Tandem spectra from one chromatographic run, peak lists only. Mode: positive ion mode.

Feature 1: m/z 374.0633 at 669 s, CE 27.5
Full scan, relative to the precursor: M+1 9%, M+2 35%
(98.9848,100) (97.0064,71) (159.0421,41) (174.9932,38) (97.0095,37) (335.3141,35) (213.1854,33) (105.0839,27) (102.1283,25) (107.0413,25) (254.0680,25) (72.9604,25) (59.9494,25) (69.0848,24) (55.0221,23) (133.9556,22).

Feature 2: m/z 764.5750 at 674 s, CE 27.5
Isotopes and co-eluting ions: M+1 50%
(102.1283,100) (60.0817,4) (101.1079,2).

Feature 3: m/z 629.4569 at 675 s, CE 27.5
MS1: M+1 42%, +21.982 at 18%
(449.3062,100) (555.3856,24) (393.2437,21) (97.0085,12) (337.1804,7) (89.0603,5) (120.0809,4) (155.1182,4) (133.0863,4) (403.1918,3) (486.7423,3) (408.4269,3) (533.3676,3) (85.9052,3) (424.4290,3) (167.7924,3) (494.1695,3) (399.1877,3) (347.9954,3) (171.9621,3) (145.0566,3) (295.3301,3).

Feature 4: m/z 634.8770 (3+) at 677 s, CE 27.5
(226.9519,100) (158.9644,16) (362.9269,12) (337.2747,3) (239.1494,3) (294.9398,3).

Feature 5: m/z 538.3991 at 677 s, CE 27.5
(264.2690,100) (538.3995,32) (282.2794,15) (252.2691,10) (97.0067,4) (299.0628,3) (301.0600,3) (216.9232,3).

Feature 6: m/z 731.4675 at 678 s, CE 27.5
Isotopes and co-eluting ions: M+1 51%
(675.4052,100) (731.4679,85) (619.3427,20) (226.9522,9) (97.0074,9) (69.0455,7) (158.9644,7) (75.0448,5) (654.4371,4) (502.0049,3) (602.6937,3) (569.6555,3) (53.9379,3) (159.2033,3) (75.0430,3) (142.8308,3) (329.8157,3) (153.8531,3) (362.3964,3) (55.0820,2) (90.9775,2).

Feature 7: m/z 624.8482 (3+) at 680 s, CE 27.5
(226.9519,100) (216.9231,73) (352.8978,18) (158.9643,17) (353.2693,9) (519.4438,7) (381.3010,6) (198.9568,4) (284.9107,4) (362.9276,4) (420.8853,3) (294.9400,3) (757.9011,2) (1858.9180,2) (1296.3976,2) (1365.4056,2).

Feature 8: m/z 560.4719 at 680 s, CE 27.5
(65.9995,100) (66.0015,58) (97.0059,37) (288.9230,24) (102.1283,24) (90.9773,18) (362.8247,16) (405.0061,15) (264.8546,15) (416.3810,15) (243.3065,15) (105.9978,15) (64.0067,14) (220.9348,14) (306.3320,14) (476.0396,13) (269.2479,13) (511.2799,13) (113.0403,13) (112.9160,13) (56.9075,12).

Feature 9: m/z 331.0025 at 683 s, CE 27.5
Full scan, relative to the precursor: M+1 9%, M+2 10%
(98.9848,100) (159.0420,27) (176.9897,14) (174.9927,9) (80.9485,6) (97.0080,4) (237.0476,3) (159.0207,3) (100.9889,2) (204.9133,2) (215.0838,2).

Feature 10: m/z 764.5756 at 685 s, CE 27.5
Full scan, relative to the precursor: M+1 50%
(102.1283,100) (60.0817,5) (101.1080,4) (97.0067,3) (500.3951,3).

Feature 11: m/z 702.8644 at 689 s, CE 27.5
(226.9519,100) (158.9644,18) (90.9772,13) (66.0702,12) (362.9275,6) (66.0722,5) (97.0064,5) (89.0604,5) (133.0862,5).

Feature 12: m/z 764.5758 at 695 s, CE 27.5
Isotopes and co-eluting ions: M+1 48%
(102.1283,100) (60.0816,5) (500.3958,3) (101.1079,3) (97.0074,2) (226.9518,2).

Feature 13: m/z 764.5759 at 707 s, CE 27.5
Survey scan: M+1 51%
(102.1283,100) (66.0735,5) (60.0817,5) (66.0754,4) (101.1081,4) (97.0063,2) (500.3938,2).

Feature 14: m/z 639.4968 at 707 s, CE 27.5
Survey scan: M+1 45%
(639.5003,100) (102.1283,64) (103.1316,12) (97.0079,8) (60.0816,4) (71.0550,3) (387.3051,3) (216.9230,3) (466.9726,3) (161.7967,3) (588.3337,3) (218.9847,3) (222.2016,3) (202.0445,3) (390.1860,3) (282.3031,3) (283.0941,3) (75.8790,2) (101.0399,2) (310.0644,2) (192.0582,2).

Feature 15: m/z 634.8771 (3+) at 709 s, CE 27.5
(226.9519,100) (259.1334,36) (315.1960,31) (158.9644,15) (362.9266,10) (529.4266,7) (585.4879,4) (336.1687,3) (294.9394,3) (335.1648,2) (291.1595,2) (316.2000,2) (219.1749,2) (337.1711,2).

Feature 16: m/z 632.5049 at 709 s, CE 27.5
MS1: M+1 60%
(279.1021,100) (335.1646,79) (391.2269,16) (57.0707,14) (395.2230,10) (283.2057,9) (97.0068,7) (283.2633,4) (165.0914,4) (360.8506,4) (339.1601,4) (335.1850,4) (292.8644,4) (520.5552,3) (338.2603,3) (447.2893,3) (227.1434,3) (368.8834,3) (413.2261,2) (145.8323,2) (238.2049,2) (484.6814,2).

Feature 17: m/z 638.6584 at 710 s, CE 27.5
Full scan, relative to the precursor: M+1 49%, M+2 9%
(102.1283,100) (60.0816,4).

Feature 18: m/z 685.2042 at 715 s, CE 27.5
(359.0291,100) (360.0294,93) (91.0580,87) (239.0954,54) (167.0557,31) (225.0433,30) (356.0711,28) (73.0475,27) (355.0703,26) (430.0899,24) (133.1046,23) (240.0952,23) (419.0868,23) (420.0871,22) (285.0102,20) (299.0627,17) (429.0893,15) (300.0623,14) (209.1026,13) (226.0426,13) (286.0099,11) (416.1286,10).

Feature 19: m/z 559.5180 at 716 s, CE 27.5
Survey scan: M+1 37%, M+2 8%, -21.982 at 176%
(559.5187,100) (559.4288,1) (559.6093,1) (559.4465,1) (559.5906,1).

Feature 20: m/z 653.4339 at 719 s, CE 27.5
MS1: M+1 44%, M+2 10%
(97.0079,100) (653.4343,81) (226.9516,38) (114.0718,28) (97.0051,27) (216.9237,26) (365.7102,25) (147.0265,23) (328.1073,23) (98.0176,23) (87.8615,21).

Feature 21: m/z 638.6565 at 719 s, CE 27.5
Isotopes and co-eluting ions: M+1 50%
(102.1283,100) (97.0082,4) (60.0817,4).

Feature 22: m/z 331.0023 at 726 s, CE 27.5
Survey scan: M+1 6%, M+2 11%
(98.9848,100) (159.0421,26) (176.9897,9) (174.9927,7) (97.0078,5) (80.9486,5) (215.0838,3) (116.9952,3) (100.9889,2) (204.9139,2) (159.0211,2).

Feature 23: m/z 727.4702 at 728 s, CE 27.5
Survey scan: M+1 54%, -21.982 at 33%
(727.4713,100) (97.0078,2) (712.4451,1).

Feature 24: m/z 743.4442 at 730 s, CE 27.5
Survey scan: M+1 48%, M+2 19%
(743.4434,100) (97.0063,23) (90.9773,18) (226.9513,14) (97.0089,12) (385.1118,12) (80.9485,11) (182.2278,10) (66.0558,10) (471.7858,10) (147.8728,10) (250.9059,10) (266.2446,9) (211.9446,9) (52.9685,9).

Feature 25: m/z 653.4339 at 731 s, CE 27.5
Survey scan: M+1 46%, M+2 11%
(97.0089,100) (653.4346,94) (97.0057,70) (417.2706,52) (71.9932,48) (90.9774,48) (226.9512,48) (299.6781,45) (124.1367,44) (188.1526,44) (56.0312,37) (180.2171,37).

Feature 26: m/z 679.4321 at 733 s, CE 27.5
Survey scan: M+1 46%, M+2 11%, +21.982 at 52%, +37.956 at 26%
(511.2445,100) (455.1813,28) (66.0011,5) (399.1184,5).

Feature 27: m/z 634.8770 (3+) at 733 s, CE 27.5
(226.9520,100) (158.9645,18) (362.9271,10) (284.2102,5) (294.9402,3) (285.2128,2) (313.2750,2) (430.9157,2) (283.2060,2).

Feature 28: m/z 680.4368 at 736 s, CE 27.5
(512.2479,100) (495.2672,64) (551.3298,53) (511.2445,41) (607.3920,28) (456.1849,24) (455.1819,13) (439.2043,10) (611.3859,6) (663.4542,5) (97.0058,5) (555.3225,5) (56.9164,5) (667.4498,3) (97.0093,3) (57.0708,3) (226.9518,2) (55.0295,2) (399.1183,2) (400.1213,2) (512.1907,2).

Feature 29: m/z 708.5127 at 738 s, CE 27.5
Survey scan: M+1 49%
(495.2673,100) (551.3300,88) (607.3927,50) (439.2049,13) (663.4552,13) (611.3873,13) (555.3248,9) (667.4490,7) (300.8963,7) (97.0061,6) (368.8854,5) (55.0297,4) (232.9087,3) (57.0708,3) (232.8975,2) (97.0095,2).

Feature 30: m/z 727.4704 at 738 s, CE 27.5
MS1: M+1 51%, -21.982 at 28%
(727.4712,100) (97.0059,1) (90.9774,1) (514.2492,1) (91.0581,1).

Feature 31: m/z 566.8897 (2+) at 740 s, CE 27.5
(226.9519,100) (511.2443,24) (158.9644,21) (455.1815,12) (90.9772,12) (97.0067,3) (399.1186,3) (362.9261,3).

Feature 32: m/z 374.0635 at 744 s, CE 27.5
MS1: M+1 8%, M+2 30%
(98.9848,100) (97.0078,76) (174.9923,57) (102.1284,47) (176.9897,28) (213.1853,27) (252.2202,26) (71.9520,26) (185.0500,23) (162.0463,23) (320.7842,22).

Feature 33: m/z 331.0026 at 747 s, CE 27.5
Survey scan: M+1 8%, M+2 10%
(98.9848,100) (159.0421,24) (176.9896,13) (174.9924,8) (80.9486,3) (97.0071,3) (100.9891,3) (215.0838,3) (216.0871,3) (237.0468,2) (159.0212,2) (235.0504,2).

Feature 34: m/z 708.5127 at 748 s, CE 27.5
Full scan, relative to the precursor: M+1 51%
(495.2669,100) (551.3296,90) (607.3922,51) (439.2047,14) (663.4540,11) (300.8961,10) (611.3867,10) (555.3256,9) (667.4504,6) (97.0084,6) (55.0297,5) (232.9086,3) (368.8835,3) (232.8970,3) (97.0050,2) (57.0707,2).

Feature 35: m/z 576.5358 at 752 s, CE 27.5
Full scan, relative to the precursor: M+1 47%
(97.0086,100) (89.0604,87) (97.0058,74) (95.0860,65) (331.7393,50) (330.9143,48) (133.0465,46) (58.9494,45) (227.9213,42) (168.1579,42) (107.0864,42) (50.9983,41) (70.9051,38).

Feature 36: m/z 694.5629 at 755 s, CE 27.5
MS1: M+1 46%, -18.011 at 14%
(226.9520,100) (545.4576,69) (218.9203,68) (65.9911,51) (65.9931,40) (90.9774,34) (551.3284,31) (158.9645,27) (495.2667,25) (97.0063,24) (607.3925,14) (97.0092,14) (85.1019,11) (216.9232,9) (293.1759,9) (345.3383,8) (87.9833,8) (314.2125,8) (359.0023,8) (657.6532,8) (260.2302,7) (311.2954,7).

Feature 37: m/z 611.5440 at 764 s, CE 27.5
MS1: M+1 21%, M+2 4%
(611.5446,100) (356.0718,5) (91.0581,4) (67.9495,4) (355.0696,3) (239.0957,2) (299.0619,2) (133.1048,2) (300.2621,2) (286.0109,2) (347.3373,2) (67.9474,2) (369.3193,2) (167.0558,1) (73.0475,1) (346.3347,1) (97.0058,1) (285.0106,1) (97.0090,1) (300.0641,1) (299.2588,1) (240.0961,1).

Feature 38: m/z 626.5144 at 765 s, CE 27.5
(239.0954,100) (225.0433,70) (226.9519,46) (241.0916,45) (167.0558,42) (240.0951,40) (218.9200,33) (91.0581,29) (301.0588,26) (227.0400,26) (299.0620,26) (226.0424,19) (221.0845,18) (355.0710,18) (209.1030,16) (295.1036,15) (381.2998,13) (355.2847,11) (281.1427,11) (158.9645,11) (296.1043,11) (300.0627,11).

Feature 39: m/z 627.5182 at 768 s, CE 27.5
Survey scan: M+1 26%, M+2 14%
(66.0628,100) (239.0958,60) (225.0436,36) (241.0932,36) (240.0964,30) (226.0430,26) (227.0402,23) (299.0622,22) (73.0476,20) (355.0702,20) (167.0558,20) (91.0580,18) (209.1024,14) (97.0062,14) (300.0633,13) (223.0644,11) (384.3203,11) (343.0574,10) (301.0586,10) (373.1135,9) (57.0449,9) (147.1619,8).

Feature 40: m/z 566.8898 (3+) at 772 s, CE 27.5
(226.9520,100) (264.2692,20) (158.9644,20) (362.9274,5) (282.2798,3) (294.9400,3) (252.2691,2).

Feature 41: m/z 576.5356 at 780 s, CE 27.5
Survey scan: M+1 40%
(97.0063,100) (128.9539,28) (90.9774,26) (107.0497,26) (158.9641,25) (557.4162,23) (149.0600,22) (73.0295,22) (295.0797,21) (239.0296,21) (392.6912,18) (228.1253,17) (60.9635,16).

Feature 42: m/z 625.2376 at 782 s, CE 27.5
(226.9520,100) (216.9231,68) (239.0956,54) (225.0435,36) (158.9646,28) (90.9772,27) (80.9486,21) (240.0955,21) (226.0430,20) (299.0626,20) (167.0558,18) (97.0089,14) (88.1127,12) (91.0580,11) (295.1038,10) (285.1010,10) (300.0628,10) (97.0055,10) (282.1441,8) (198.9572,7) (281.1428,6) (221.0846,6).

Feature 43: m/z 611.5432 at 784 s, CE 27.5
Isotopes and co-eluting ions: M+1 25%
(611.5443,100) (91.0581,46) (356.0706,29) (355.0699,25) (285.0107,22) (97.0089,19) (239.0956,16) (299.0627,15) (167.0559,13) (416.1292,12) (97.0055,11) (281.1417,11) (73.0476,10) (133.1045,10) (286.0101,8) (415.1292,8) (419.9979,7) (300.0633,7) (169.9195,7) (89.9128,6) (154.9891,6) (203.0469,5).

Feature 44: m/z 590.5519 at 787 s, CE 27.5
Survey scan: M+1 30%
(60.0817,100) (97.0078,10) (489.2787,6) (363.1722,5) (295.1694,4) (490.1861,4) (474.7262,4) (419.2359,3) (523.9144,3) (158.9649,3) (207.8681,3) (264.1715,3) (60.9959,3) (78.8936,3) (393.0228,3).

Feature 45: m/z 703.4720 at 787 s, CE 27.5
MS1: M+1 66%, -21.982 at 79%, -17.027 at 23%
(295.1699,100) (239.1071,56) (57.0708,33) (311.1646,30) (535.2856,25) (255.1021,23) (479.2228,18) (65.8947,16) (367.2276,15) (351.2325,12) (226.9517,12) (296.1773,11) (423.1603,8) (591.3466,6) (199.0393,4) (97.0062,4) (352.2399,4) (227.9555,4) (90.9773,3) (240.1149,3) (293.1544,3) (367.0960,2).

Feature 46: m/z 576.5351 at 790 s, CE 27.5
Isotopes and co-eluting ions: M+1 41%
(97.0068,100) (219.9786,41) (467.5493,36) (277.0039,35) (298.8012,32).

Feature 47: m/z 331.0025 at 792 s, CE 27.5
(98.9848,100) (159.0420,25) (176.9897,11) (174.9926,6) (97.0077,5) (80.9486,5) (237.0471,3) (215.0838,3).

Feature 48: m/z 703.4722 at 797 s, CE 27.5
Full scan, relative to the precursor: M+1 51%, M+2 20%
(295.1699,100) (239.1070,70) (57.0708,38) (311.1645,34) (255.1020,33) (226.9515,31) (535.2846,26) (479.2245,21) (367.2275,20) (351.2325,13) (158.9645,13) (296.1777,12) (227.9554,11) (97.0073,11) (90.9774,10) (423.1596,8) (591.3508,6) (89.0605,6) (609.2118,5) (367.0984,5) (692.2039,4) (80.9486,4).

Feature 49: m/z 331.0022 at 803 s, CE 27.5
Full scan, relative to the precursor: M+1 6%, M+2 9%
(98.9848,100) (159.0420,25) (176.9895,10) (97.0067,7) (174.9926,6) (80.9487,5) (215.0836,3) (116.9955,3) (100.9889,2) (216.0874,2).

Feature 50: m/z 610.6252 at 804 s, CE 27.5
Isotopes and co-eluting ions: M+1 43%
(282.2797,100) (310.3109,98) (299.3061,65) (327.3376,55) (281.2957,50) (309.3269,43) (355.0708,23) (565.5682,23) (91.0580,15) (285.0102,13) (239.0952,12) (299.0623,10) (97.0076,8) (415.1284,5) (167.0559,5) (356.0711,5) (73.0475,5) (418.9959,4) (133.1048,4) (345.0686,4) (74.0972,4) (221.0849,3).

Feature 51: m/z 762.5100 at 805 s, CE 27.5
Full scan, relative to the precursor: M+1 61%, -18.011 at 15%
(226.9518,100) (365.2115,99) (218.9198,52) (167.0558,47) (299.0617,46) (91.0580,45) (301.0584,40) (300.0616,34) (661.3898,34) (361.0268,32) (158.9646,25) (239.0957,25) (302.0595,23) (97.0065,22) (240.0954,20) (73.0475,16) (309.1486,15) (359.0287,15) (90.9773,13) (225.0432,13) (209.1030,13) (605.3282,12).

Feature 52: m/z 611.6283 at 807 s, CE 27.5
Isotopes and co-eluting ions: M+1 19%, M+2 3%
(311.3144,100) (282.2799,95) (310.3112,83) (283.2833,64) (328.3411,63) (299.3064,58) (327.3376,55) (566.5715,52) (300.3097,51) (281.2957,50) (310.3304,42) (309.3272,39) (282.2990,38) (91.0580,24) (355.0704,20) (299.0620,19) (356.0710,16) (357.0687,14) (167.0560,12) (239.0958,10) (285.0108,9) (97.0088,8).

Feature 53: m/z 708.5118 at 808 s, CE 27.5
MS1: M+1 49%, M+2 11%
(551.3300,100) (495.2668,95) (607.3923,57) (300.8961,26) (97.0069,17) (439.2042,12) (663.4528,11) (232.8970,11) (611.3844,10) (555.3232,10) (667.4487,8) (368.8837,7) (232.9080,7) (242.9262,6) (216.9231,5) (436.8698,5) (55.0295,4) (426.4657,4) (57.0708,4) (420.8596,4) (678.7089,4) (73.1031,3).

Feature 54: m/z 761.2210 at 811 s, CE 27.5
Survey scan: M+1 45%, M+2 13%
(226.9517,100) (216.9231,59) (299.0624,29) (91.0580,28) (300.0614,26) (167.0558,26) (158.9643,24) (90.9771,22) (97.0064,20) (239.0950,19) (301.0583,18) (352.8990,17) (360.0290,17) (361.0267,16) (133.1047,13) (241.0924,12) (359.0291,12) (240.0956,12) (209.1028,9) (418.0352,8) (227.0403,7) (73.0476,7).

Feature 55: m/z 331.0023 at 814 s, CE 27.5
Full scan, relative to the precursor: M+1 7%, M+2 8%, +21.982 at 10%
(98.9847,100) (159.0420,24) (176.9896,11) (174.9923,7) (97.0061,5) (80.9485,4) (159.0206,3) (116.9953,3) (237.0472,3) (100.9890,2) (229.1860,2) (271.1152,2).

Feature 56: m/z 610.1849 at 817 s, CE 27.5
(310.3109,100) (282.2796,97) (299.3062,76) (327.3375,70) (309.3268,56) (281.2956,53) (565.5677,33) (355.0705,30) (239.0953,18) (299.0624,13) (91.0580,12) (66.0765,11) (285.0099,8) (66.0745,7) (415.1278,6) (97.0076,6) (167.0557,6) (547.5567,5) (73.0476,5) (133.1046,4) (418.9956,3) (221.0843,3).

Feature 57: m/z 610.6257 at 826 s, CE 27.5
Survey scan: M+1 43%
(310.3109,100) (282.2797,96) (299.3063,64) (327.3372,63) (281.2956,48) (355.0706,47) (309.3269,42) (239.0952,32) (565.5677,25) (299.0623,24) (91.0581,23) (285.0098,22) (356.0710,12) (133.1046,11) (97.0084,10) (167.0556,9) (415.1277,9) (73.0475,9) (345.0675,9) (418.9950,7) (74.0972,6) (221.0836,6).

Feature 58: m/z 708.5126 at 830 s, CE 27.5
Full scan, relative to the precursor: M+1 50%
(495.2672,100) (551.3300,85) (607.3921,43) (300.8967,21) (439.2035,13) (368.8836,11) (232.8967,9) (242.9263,7) (611.3885,6) (555.3246,6) (663.4561,6) (232.9077,6) (90.9771,6) (97.0064,6) (667.4497,5) (55.0296,4) (337.2387,4) (97.0087,4) (226.9502,4) (612.3842,4) (191.8637,3) (358.1978,3).

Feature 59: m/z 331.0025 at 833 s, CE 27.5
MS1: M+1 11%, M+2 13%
(98.9848,100) (159.0420,25) (176.9895,11) (174.9924,6) (80.9486,6) (100.9889,3) (215.0835,3) (116.9951,2) (159.0209,2) (216.0867,2) (97.0088,2).

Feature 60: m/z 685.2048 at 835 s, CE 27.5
(360.0299,100) (359.0292,99) (91.0581,91) (239.0955,59) (97.0060,43) (216.9234,40) (218.9204,39) (225.0437,38) (226.9524,37) (355.0712,36) (167.0560,32) (240.0964,30) (299.0631,29) (73.0476,25) (419.0869,24) (285.0109,20) (158.9646,20) (90.9773,20) (356.0713,20) (420.0879,20) (416.1296,19) (430.0893,19).

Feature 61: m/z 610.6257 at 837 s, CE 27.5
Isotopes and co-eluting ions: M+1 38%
(282.2797,100) (310.3109,94) (355.0704,69) (299.3062,58) (327.3372,54) (281.2956,51) (309.3271,50) (91.0580,39) (239.0953,36) (299.0622,35) (285.0109,32) (97.0070,23) (565.5674,18) (73.0476,17) (356.0709,15) (167.0557,14) (415.1279,14) (209.1023,11) (133.1046,10) (345.0674,9) (418.9954,8) (221.0841,8).

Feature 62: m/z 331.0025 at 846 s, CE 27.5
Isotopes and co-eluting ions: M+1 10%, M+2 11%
(98.9847,100) (159.0420,27) (176.9897,10) (97.0073,9) (174.9925,6) (80.9485,4) (100.9889,4) (116.9951,3) (229.0051,2) (237.0470,2) (216.0865,2).

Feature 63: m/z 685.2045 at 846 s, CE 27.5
(360.0290,100) (359.0290,82) (91.0581,80) (239.0951,68) (218.9202,47) (226.9513,45) (225.0434,45) (216.9237,40) (355.0708,39) (356.0714,36) (90.9774,30) (133.1048,29) (299.0627,28) (419.0877,28) (167.0560,28) (430.0896,26) (240.0971,21) (429.0896,20) (158.9647,20) (97.0061,20) (285.0095,19) (73.0476,19).

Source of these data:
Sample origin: Homo sapiens
MS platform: Thermo Q Exactive Orbitrap
Study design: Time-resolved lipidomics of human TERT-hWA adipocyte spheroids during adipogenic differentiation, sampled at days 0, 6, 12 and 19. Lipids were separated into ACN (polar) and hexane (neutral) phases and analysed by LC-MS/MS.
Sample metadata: strain: TERT-hWA; time: day 6; treatment: adipogenic differentiation cocktail; material: Adipocyte spheroids; extract: hexane phase; method: hexane phase; reversed phase C18; positive mode
Project: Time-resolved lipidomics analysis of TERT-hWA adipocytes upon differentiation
